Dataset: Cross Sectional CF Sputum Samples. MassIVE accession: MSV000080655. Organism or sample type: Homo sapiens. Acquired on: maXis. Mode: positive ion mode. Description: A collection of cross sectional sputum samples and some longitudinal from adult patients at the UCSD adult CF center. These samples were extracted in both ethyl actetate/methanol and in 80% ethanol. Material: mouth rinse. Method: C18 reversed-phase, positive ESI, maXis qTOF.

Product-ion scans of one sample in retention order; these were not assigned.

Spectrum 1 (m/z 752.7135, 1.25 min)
(488.6624, 398)
(486.6600, 228)
(434.6956, 451)
(432.6928, 1000)
(430.6985, 763)
(428.6988, 607)
(378.7265, 198)
(376.7303, 232)
(374.7385, 303)
(372.7371, 188)
(314.7803, 248)
(256.8218, 315)
(254.8234, 281)
(80.9490, 303)

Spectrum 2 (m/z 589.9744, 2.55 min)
(454.1972, 144)
(424.2177, 171)
(340.1479, 158)
(336.9881, 171)
(259.0926, 142)
(245.1313, 177)
(244.1292, 1000)
(227.0974, 158)
(167.1201, 149)
(157.1002, 228)
(155.0780, 221)
(154.0609, 155)
(126.0553, 142)
(101.0731, 168)

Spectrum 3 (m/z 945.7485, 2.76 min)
(945.7457, 236)
(943.9988, 1000)
(930.1238, 242)
(763.3987, 205)
(663.8311, 169)
(658.6885, 208)
(658.0305, 175)
(592.2892, 184)
(496.2690, 172)
(269.1313, 205)
(244.1302, 169)
(162.0398, 196)
(140.0700, 172)
(127.0891, 196)

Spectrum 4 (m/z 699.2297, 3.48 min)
(687.3519, 86)
(530.1096, 88)
(399.0134, 81)
(391.1949, 81)
(372.0945, 106)
(351.1234, 106)
(350.1161, 479)
(335.1842, 101)
(294.1212, 80)
(191.0817, 366)
(162.0373, 181)
(161.0437, 107)
(160.0416, 1000)
(69.9373, 79)

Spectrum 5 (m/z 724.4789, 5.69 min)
(639.3961, 97)
(607.0076, 97)
(548.8328, 102)
(510.9849, 113)
(497.0607, 117)
(489.0710, 124)
(488.9479, 102)
(438.2005, 167)
(437.2617, 143)
(437.1956, 1000)
(368.0235, 91)
(311.2715, 91)
(298.9520, 91)
(164.9279, 122)

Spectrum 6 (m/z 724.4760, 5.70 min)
(707.0303, 86)
(599.9944, 96)
(571.1386, 98)
(526.6463, 101)
(439.2048, 89)
(438.1941, 153)
(437.1953, 1000)
(417.0954, 88)
(402.9866, 133)
(350.9129, 159)
(157.0836, 101)
(150.9703, 85)
(87.0531, 104)
(80.9535, 91)

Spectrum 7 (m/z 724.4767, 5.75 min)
(607.8889, 76)
(440.1955, 80)
(438.1929, 337)
(437.2609, 97)
(437.1936, 1000)
(437.0973, 91)
(433.9982, 87)
(420.0439, 73)
(337.1125, 77)
(313.2032, 73)
(310.2765, 74)
(206.0926, 80)
(175.0293, 107)
(155.0688, 89)

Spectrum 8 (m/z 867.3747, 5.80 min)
(809.0303, 135)
(606.4146, 97)
(535.5614, 105)
(485.5467, 109)
(455.1718, 105)
(454.1742, 343)
(453.2788, 110)
(453.1668, 1000)
(432.1449, 109)
(403.0584, 105)
(381.9969, 105)
(286.1574, 103)
(279.3351, 139)
(176.0882, 122)

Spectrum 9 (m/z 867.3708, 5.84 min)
(603.7547, 48)
(455.2322, 82)
(455.1667, 183)
(454.1721, 289)
(453.1681, 1000)
(440.2369, 48)
(437.1953, 70)
(315.1025, 52)
(306.9793, 56)
(244.9497, 58)
(227.0987, 51)
(205.0609, 48)
(165.0222, 53)
(135.0028, 55)

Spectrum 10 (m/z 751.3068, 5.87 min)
(657.4003, 83)
(521.1547, 79)
(472.0666, 92)
(455.2023, 80)
(439.2026, 117)
(438.1986, 181)
(437.1932, 1000)
(436.1419, 111)
(410.7898, 94)
(337.1454, 80)
(244.9931, 79)
(211.0391, 105)
(119.0840, 97)
(86.0968, 103)

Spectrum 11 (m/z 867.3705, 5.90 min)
(755.9597, 23)
(755.3859, 23)
(633.1369, 26)
(627.0279, 28)
(613.1490, 22)
(455.1712, 134)
(454.1717, 326)
(454.1021, 22)
(453.1669, 1000)
(437.1917, 70)
(431.7892, 26)
(290.3118, 27)
(165.1548, 22)
(137.0752, 27)

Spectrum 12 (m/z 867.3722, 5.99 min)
(610.6711, 50)
(583.7255, 54)
(549.0930, 57)
(456.1649, 48)
(455.1755, 101)
(454.1703, 311)
(453.1687, 1000)
(451.1777, 59)
(439.1987, 52)
(437.2037, 96)
(436.0382, 49)
(230.1163, 48)
(197.0112, 48)
(168.0338, 56)

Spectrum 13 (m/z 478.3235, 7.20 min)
(478.3242, 1000)
(462.1633, 147)
(434.2692, 334)
(433.9775, 144)
(405.2244, 147)
(337.1527, 137)
(333.1930, 142)
(311.1239, 180)
(306.2168, 132)
(269.1563, 147)
(228.1814, 195)
(129.0662, 147)
(123.1199, 157)
(74.9479, 124)

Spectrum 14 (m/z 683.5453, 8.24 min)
(516.9971, 114)
(420.8352, 122)
(386.3340, 122)
(376.9862, 108)
(355.2812, 139)
(354.2707, 451)
(353.2681, 1000)
(351.2436, 116)
(296.8762, 114)
(294.9577, 116)
(264.8461, 234)
(245.1210, 116)
(162.0481, 156)
(52.0454, 131)

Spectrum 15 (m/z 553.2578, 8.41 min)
(553.2546, 1000)
(551.0503, 109)
(419.1868, 179)
(325.3037, 96)
(239.0365, 80)
(226.9485, 78)
(158.9675, 97)
(136.0854, 100)
(135.1062, 86)
(134.0189, 92)
(133.0645, 182)
(118.8626, 86)
(104.0075, 97)
(96.9234, 86)

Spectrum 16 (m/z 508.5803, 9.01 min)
(508.5805, 1000)
(506.3261, 100)
(339.3391, 122)
(289.9125, 117)
(284.3210, 100)
(284.2908, 130)
(270.3219, 113)
(257.2626, 141)
(246.9949, 130)
(195.1184, 111)
(129.9213, 107)
(111.1174, 115)
(109.1087, 191)
(87.9829, 113)

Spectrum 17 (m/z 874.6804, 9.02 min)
(872.6586, 96)
(813.5943, 96)
(666.8239, 120)
(524.9233, 107)
(522.5848, 96)
(494.5593, 118)
(400.8305, 127)
(389.0187, 109)
(381.3095, 111)
(271.0873, 120)
(200.9538, 94)
(184.0719, 1000)
(142.0041, 135)
(135.0071, 208)

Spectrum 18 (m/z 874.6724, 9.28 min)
(822.6636, 111)
(815.5881, 100)
(719.6883, 81)
(690.6193, 83)
(535.1248, 113)
(510.8094, 83)
(466.5374, 83)
(454.1218, 85)
(362.8513, 87)
(216.9131, 80)
(185.0773, 103)
(184.0733, 1000)
(168.0340, 83)
(140.0684, 87)

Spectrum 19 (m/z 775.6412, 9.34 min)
(683.8643, 80)
(617.8589, 71)
(614.6316, 73)
(605.3131, 96)
(542.7108, 71)
(446.8260, 95)
(442.7090, 89)
(387.2950, 109)
(344.7950, 92)
(340.2842, 71)
(185.0719, 212)
(184.0728, 1000)
(135.0070, 81)
(98.9161, 94)

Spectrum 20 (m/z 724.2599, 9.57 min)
(721.4703, 152)
(686.2358, 190)
(685.2343, 497)
(684.2429, 487)
(683.2292, 1000)
(400.2418, 150)
(335.0754, 180)
(333.0479, 178)
(261.8650, 150)
(226.9489, 171)
(147.9930, 162)
(140.0706, 157)
(101.0729, 164)
(100.0702, 155)

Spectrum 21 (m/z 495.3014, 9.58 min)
(495.3004, 1000)
(439.8530, 67)
(419.2620, 94)
(393.2726, 62)
(382.0862, 67)
(363.2007, 70)
(313.1011, 72)
(307.1393, 75)
(271.8471, 66)
(241.2735, 91)
(223.0871, 70)
(185.8916, 70)
(184.8893, 152)
(171.0025, 90)

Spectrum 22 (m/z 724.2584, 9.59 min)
(685.2274, 325)
(684.2401, 261)
(683.2327, 1000)
(670.2147, 178)
(428.0962, 175)
(417.1318, 175)
(394.3022, 189)
(337.1055, 172)
(267.1217, 194)
(253.1310, 175)
(249.8712, 186)
(226.9455, 183)
(103.0853, 175)
(101.0709, 197)

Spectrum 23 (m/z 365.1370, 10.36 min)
(275.0887, 700)
(269.1370, 656)
(244.1943, 600)
(243.1393, 622)
(226.9550, 456)
(222.1205, 700)
(184.8887, 1000)
(184.0182, 511)
(175.0452, 611)
(162.0505, 689)
(160.0349, 633)
(151.0094, 922)
(105.0321, 678)
(80.9454, 778)

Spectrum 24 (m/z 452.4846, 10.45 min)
(452.4850, 1000)
(323.8679, 111)
(311.9342, 115)
(240.1537, 109)
(218.9201, 164)
(213.0160, 96)
(197.1003, 103)
(189.0461, 92)
(163.8392, 90)
(151.0116, 128)
(135.0005, 183)
(111.0419, 92)
(82.9456, 130)
(80.9471, 95)

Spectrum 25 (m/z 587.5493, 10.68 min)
(587.5481, 1000)
(471.3458, 74)
(384.8542, 90)
(382.0164, 83)
(291.8588, 68)
(258.9554, 81)
(226.9684, 94)
(226.9488, 65)
(216.9211, 161)
(207.0984, 70)
(206.8954, 88)
(190.0190, 68)
(183.9049, 75)
(128.9624, 72)

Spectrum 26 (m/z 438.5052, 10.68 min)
(438.5008, 1000)
(371.1571, 86)
(351.8334, 95)
(284.8106, 101)
(227.0897, 83)
(218.9174, 84)
(200.8609, 98)
(190.0151, 96)
(185.1146, 86)
(176.0618, 151)
(162.0505, 93)
(158.9603, 166)
(152.0371, 123)
(147.0158, 101)

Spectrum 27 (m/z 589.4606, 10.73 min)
(587.5491, 1000)
(490.4243, 104)
(453.9424, 99)
(329.1873, 107)
(310.2962, 116)
(267.0951, 99)
(249.9272, 112)
(216.9211, 347)
(191.0161, 104)
(184.9897, 107)
(160.0369, 101)
(151.9852, 125)
(134.0937, 101)
(90.9780, 117)

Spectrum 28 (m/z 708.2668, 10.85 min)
(708.2610, 170)
(687.2468, 78)
(686.2484, 68)
(685.2551, 125)
(670.2330, 183)
(669.3381, 86)
(669.2386, 704)
(668.2428, 364)
(667.2427, 1000)
(653.2013, 93)
(477.0778, 67)
(319.0391, 74)
(317.0997, 70)
(208.8876, 123)

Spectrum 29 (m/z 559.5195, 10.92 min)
(559.5196, 1000)
(557.3930, 99)
(356.8592, 102)
(254.0493, 87)
(206.9008, 111)
(205.9929, 85)
(190.0179, 173)
(162.9984, 119)
(148.0172, 84)
(119.9991, 96)
(104.0078, 93)
(90.9772, 137)
(87.0439, 104)
(80.9472, 85)

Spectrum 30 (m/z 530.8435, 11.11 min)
(524.6030, 150)
(523.6044, 570)
(522.5989, 1000)
(413.3049, 81)
(296.8937, 76)
(269.0885, 68)
(226.9494, 192)
(216.9198, 85)
(198.8569, 156)
(184.8891, 112)
(162.0513, 71)
(147.0113, 94)
(134.0345, 69)
(82.9506, 74)
